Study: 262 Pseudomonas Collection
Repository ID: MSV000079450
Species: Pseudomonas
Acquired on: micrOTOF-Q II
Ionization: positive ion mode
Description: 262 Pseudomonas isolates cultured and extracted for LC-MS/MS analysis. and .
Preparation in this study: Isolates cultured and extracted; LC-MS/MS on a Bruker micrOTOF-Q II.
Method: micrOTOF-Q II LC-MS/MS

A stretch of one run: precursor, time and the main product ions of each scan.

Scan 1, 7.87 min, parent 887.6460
big peaks (> 50 %): [887.659]
mid-size peaks (10–50 %): [775.527, 885.655]
small peaks (≤ 10 %): [533.267, 663.409, 664.418, 776.532, 777.537]

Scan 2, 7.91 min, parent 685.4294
big peaks (> 50 %): [685.437]

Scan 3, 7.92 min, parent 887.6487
big peaks (> 50 %): [887.659]
mid-size peaks (10–50 %): [775.539, 885.660]
small peaks (≤ 10 %): [551.285, 645.400, 663.405, 773.520, 776.535]

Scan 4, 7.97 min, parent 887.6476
big peaks (> 50 %): [887.659]
mid-size peaks (10–50 %): [775.527]
small peaks (≤ 10 %): [645.397, 646.395, 663.409, 664.411, 776.535, 777.535, 885.650]

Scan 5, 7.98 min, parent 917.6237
big peaks (> 50 %): [917.636]
mid-size peaks (10–50 %): [745.481, 857.608, 914.668, 915.674]
small peaks (≤ 10 %): [333.099, 351.105, 352.110, 633.362, 746.498, 802.552, 805.517, 858.617, 859.625]

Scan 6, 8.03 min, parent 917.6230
big peaks (> 50 %): [917.634]
mid-size peaks (10–50 %): [857.613, 915.668]
small peaks (≤ 10 %): [287.094, 305.103, 315.085, 333.097, 351.108, 633.367, 745.492, 805.510, 858.615, 859.632, 914.669]

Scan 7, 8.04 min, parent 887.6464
big peaks (> 50 %): [887.658]
mid-size peaks (10–50 %): [775.538, 885.660]
small peaks (≤ 10 %): [645.403, 663.405, 776.533, 777.548]

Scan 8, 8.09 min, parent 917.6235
big peaks (> 50 %): [333.099, 351.108, 745.484, 857.614, 914.668]
mid-size peaks (10–50 %): [305.098, 311.113, 352.114, 633.363, 746.485, 805.506, 858.617, 859.624, 915.677]

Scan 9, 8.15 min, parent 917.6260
big peaks (> 50 %): [917.638]
mid-size peaks (10–50 %): [333.102, 351.107, 745.488, 857.610, 914.672, 915.675]
small peaks (≤ 10 %): [287.090, 293.102, 293.171, 305.108, 805.512, 858.621, 859.622]

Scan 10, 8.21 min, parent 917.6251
big peaks (> 50 %): [917.636]
mid-size peaks (10–50 %): [287.093, 351.109, 857.618, 914.668]
small peaks (≤ 10 %): [305.107, 311.114, 333.096, 334.101, 352.113, 633.370, 745.489, 858.615, 915.674]

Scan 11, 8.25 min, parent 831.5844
big peaks (> 50 %): [831.595]
mid-size peaks (10–50 %): [607.347, 719.470, 720.475]
small peaks (≤ 10 %): [608.345, 760.482, 762.499]

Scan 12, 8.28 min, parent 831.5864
big peaks (> 50 %): [831.594]
mid-size peaks (10–50 %): [719.472, 720.469]
small peaks (≤ 10 %): [607.344, 663.406, 761.492, 762.499]

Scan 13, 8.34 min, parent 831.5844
big peaks (> 50 %): [719.469]
mid-size peaks (10–50 %): [589.341, 607.345, 608.349, 720.470, 760.478, 762.509]
small peaks (≤ 10 %): [721.475, 765.458]

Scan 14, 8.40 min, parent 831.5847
big peaks (> 50 %): [831.596]
mid-size peaks (10–50 %): [719.469]
small peaks (≤ 10 %): [267.088, 285.097, 589.332, 607.342, 608.348, 661.462, 663.409, 720.476, 721.480, 762.507, 775.532, 776.534]

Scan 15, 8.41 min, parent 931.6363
big peaks (> 50 %): [928.688, 929.694]
mid-size peaks (10–50 %): [259.102, 305.104, 323.114, 362.164, 756.532, 759.507, 760.492, 868.669, 869.670, 871.627, 872.634, 927.683]

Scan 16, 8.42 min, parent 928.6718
big peaks (> 50 %): [928.684]
mid-size peaks (10–50 %): [259.097, 305.105, 323.114, 362.162, 868.660, 869.665, 871.632, 926.671]
small peaks (≤ 10 %): [287.087, 756.546, 759.513, 816.553, 925.694]

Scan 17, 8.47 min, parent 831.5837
big peaks (> 50 %): [831.596]
mid-size peaks (10–50 %): [719.469, 720.471]
small peaks (≤ 10 %): [477.211, 589.336, 607.344, 645.395, 663.396, 721.487, 760.491]

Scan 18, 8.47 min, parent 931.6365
big peaks (> 50 %): [931.649]
mid-size peaks (10–50 %): [305.103, 323.114, 871.628, 928.688, 929.686]
small peaks (≤ 10 %): [259.099, 277.112, 699.480, 759.508, 760.508, 868.669, 872.635, 927.676]

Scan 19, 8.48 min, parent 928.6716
big peaks (> 50 %): [928.685]
mid-size peaks (10–50 %): [259.098, 277.107, 305.105, 323.113, 362.160, 759.495, 868.669, 871.628, 926.671]
small peaks (≤ 10 %): [287.089, 699.483, 756.541, 869.671]

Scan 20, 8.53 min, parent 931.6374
big peaks (> 50 %): [931.649]
mid-size peaks (10–50 %): [305.104, 323.115, 928.685, 929.691]
small peaks (≤ 10 %): [259.098, 277.111, 287.095, 324.117, 362.160, 819.520, 868.666, 871.631, 872.625]

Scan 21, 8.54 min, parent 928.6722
big peaks (> 50 %): [323.113, 928.685]
mid-size peaks (10–50 %): [259.095, 277.108, 287.093, 305.104, 362.155, 699.480, 811.611, 868.660, 871.629, 872.643, 926.670]
small peaks (≤ 10 %): [501.313]

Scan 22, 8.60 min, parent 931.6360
big peaks (> 50 %): [323.114, 928.685, 929.689]
mid-size peaks (10–50 %): [259.100, 277.110, 287.093, 305.104, 324.121, 759.501, 760.497, 868.660, 871.634, 872.633, 927.677]

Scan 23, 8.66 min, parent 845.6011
big peaks (> 50 %): [842.647, 843.645]
mid-size peaks (10–50 %): [279.085, 618.404, 621.365, 673.454, 730.510, 731.526, 733.491, 734.490, 735.497]

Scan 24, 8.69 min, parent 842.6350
big peaks (> 50 %): [730.528, 733.487, 734.471, 785.594, 840.631]
mid-size peaks (10–50 %): [279.089, 561.346, 618.391, 619.393, 621.361, 673.467, 731.514, 735.468]

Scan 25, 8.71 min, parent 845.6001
big peaks (> 50 %): [842.653, 843.651]
mid-size peaks (10–50 %): [279.086, 509.244, 561.340, 621.365, 673.466, 674.470, 730.527, 731.526, 733.486, 734.490, 785.597, 786.590]

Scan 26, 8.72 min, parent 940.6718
big peaks (> 50 %): [940.686]
mid-size peaks (10–50 %): [328.156, 374.163, 880.660]
small peaks (≤ 10 %): [302.180, 768.539, 828.544, 881.669]

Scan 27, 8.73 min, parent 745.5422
big peaks (> 50 %): [195.004, 633.433, 743.487]
mid-size peaks (10–50 %): [409.183, 521.310, 522.308, 549.483, 551.497, 571.467, 572.472, 742.525]

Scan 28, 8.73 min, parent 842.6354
big peaks (> 50 %): [842.647]
mid-size peaks (10–50 %): [279.087, 297.095, 561.339, 621.354, 673.467, 730.524, 733.486, 734.479, 785.594, 786.593, 840.633]
small peaks (≤ 10 %): [261.079, 674.466]

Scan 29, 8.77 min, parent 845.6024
big peaks (> 50 %): [845.615]
small peaks (≤ 10 %): [235.097, 279.089, 297.096, 561.341, 562.339, 673.463, 674.470, 733.487, 734.494, 785.595, 786.596, 842.648, 843.652]

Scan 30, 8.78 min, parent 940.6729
big peaks (> 50 %): [374.159, 768.535, 880.661, 881.663]
mid-size peaks (10–50 %): [302.174, 375.161, 656.413, 769.543, 828.562]

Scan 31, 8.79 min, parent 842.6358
big peaks (> 50 %): [279.090, 673.466, 733.481, 785.591, 842.647]
mid-size peaks (10–50 %): [233.082, 297.096, 561.335, 618.391, 621.360, 730.520, 734.480, 786.598, 840.632]

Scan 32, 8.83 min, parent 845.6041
big peaks (> 50 %): [845.615]
mid-size peaks (10–50 %): [279.088, 842.649]
small peaks (≤ 10 %): [297.100, 561.341, 621.364, 673.464, 674.469, 730.518, 733.487, 734.496, 785.590, 786.594, 843.652]

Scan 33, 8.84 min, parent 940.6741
big peaks (> 50 %): [940.685]
mid-size peaks (10–50 %): [768.540]
small peaks (≤ 10 %): [374.158, 828.569, 880.664, 881.666]

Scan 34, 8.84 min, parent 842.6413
big peaks (> 50 %): [842.649]
mid-size peaks (10–50 %): [279.090, 297.098, 561.339, 673.465, 674.473, 730.523, 733.491, 734.490, 785.595, 840.635]
small peaks (≤ 10 %): [261.080, 731.525, 786.597]

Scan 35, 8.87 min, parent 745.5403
big peaks (> 50 %): [195.005, 635.448, 743.488]
mid-size peaks (10–50 %): [523.323, 549.483, 551.497, 571.466, 577.515, 600.489, 633.441, 636.450]

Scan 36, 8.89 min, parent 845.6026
big peaks (> 50 %): [279.087, 297.098, 673.464, 733.492, 785.595, 842.656]
mid-size peaks (10–50 %): [280.095, 561.341, 621.366, 674.473, 730.522, 734.491, 786.596, 843.653]

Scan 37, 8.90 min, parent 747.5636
big peaks (> 50 %): [635.454, 745.555]
mid-size peaks (10–50 %): [195.005, 523.320, 524.324, 550.485, 603.533, 633.432, 636.451, 709.378, 743.491, 744.487]

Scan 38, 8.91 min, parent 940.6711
big peaks (> 50 %): [328.154, 374.163, 768.534, 880.668]
mid-size peaks (10–50 %): [375.171, 828.566, 829.560, 881.666]

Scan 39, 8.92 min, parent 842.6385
big peaks (> 50 %): [279.089, 561.342, 673.467, 785.592, 842.648]
mid-size peaks (10–50 %): [207.100, 251.094, 297.099, 674.467, 730.521, 733.485, 734.481, 786.595, 840.631]

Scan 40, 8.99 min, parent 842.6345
big peaks (> 50 %): [279.088, 297.098, 785.590]
mid-size peaks (10–50 %): [233.086, 251.094, 261.079, 561.341, 673.466, 674.461, 733.494, 734.475, 786.593]
small peaks (≤ 10 %): [235.096, 621.364]

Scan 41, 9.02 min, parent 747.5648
big peaks (> 50 %): [747.575]
mid-size peaks (10–50 %): [195.005, 633.437, 635.450, 745.559]
small peaks (≤ 10 %): [409.170, 521.309, 523.326, 550.480, 636.459, 709.382, 744.482]

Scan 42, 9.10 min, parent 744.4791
big peaks (> 50 %): [195.004, 521.306, 549.490, 633.436]
mid-size peaks (10–50 %): [409.191, 522.306, 571.469, 577.525, 599.501, 600.509, 634.438, 698.484, 740.525, 741.533]

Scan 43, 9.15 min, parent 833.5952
big peaks (> 50 %): [765.463]

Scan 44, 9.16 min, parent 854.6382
big peaks (> 50 %): [854.648]
mid-size peaks (10–50 %): [630.397, 742.519]
small peaks (≤ 10 %): [500.255, 518.271, 631.402, 743.523]

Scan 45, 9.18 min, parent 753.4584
big peaks (> 50 %): [753.464]
small peaks (≤ 10 %): [709.373]

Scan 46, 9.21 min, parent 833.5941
big peaks (> 50 %): [833.606]
small peaks (≤ 10 %): [762.502, 765.467, 766.447, 831.604]

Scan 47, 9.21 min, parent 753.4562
big peaks (> 50 %): [753.466]
small peaks (≤ 10 %): [611.405, 709.382, 711.387]

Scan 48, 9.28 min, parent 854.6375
big peaks (> 50 %): [742.526]
mid-size peaks (10–50 %): [500.257, 518.272, 630.399, 631.399, 743.530]

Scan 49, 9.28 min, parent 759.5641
big peaks (> 50 %): [535.322, 647.449]
mid-size peaks (10–50 %): [413.204, 423.199, 517.312, 536.328, 648.452, 649.454]
small peaks (≤ 10 %): [441.242, 478.231, 518.326]

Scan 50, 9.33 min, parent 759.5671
big peaks (> 50 %): [759.578]
mid-size peaks (10–50 %): [535.322, 647.449]
small peaks (≤ 10 %): [195.004, 405.187, 413.212, 423.198, 478.228, 517.313, 518.314, 536.329, 537.335, 648.453, 649.454]

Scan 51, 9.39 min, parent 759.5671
big peaks (> 50 %): [759.578]
mid-size peaks (10–50 %): [647.450]
small peaks (≤ 10 %): [405.194, 413.204, 423.197, 517.312, 518.310, 535.324, 536.330, 648.455, 649.458]

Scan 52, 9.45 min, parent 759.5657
big peaks (> 50 %): [759.576]
mid-size peaks (10–50 %): [647.450]
small peaks (≤ 10 %): [405.190, 413.207, 423.196, 424.199, 506.265, 517.312, 535.322, 536.330, 537.323, 648.455, 649.460, 757.500]
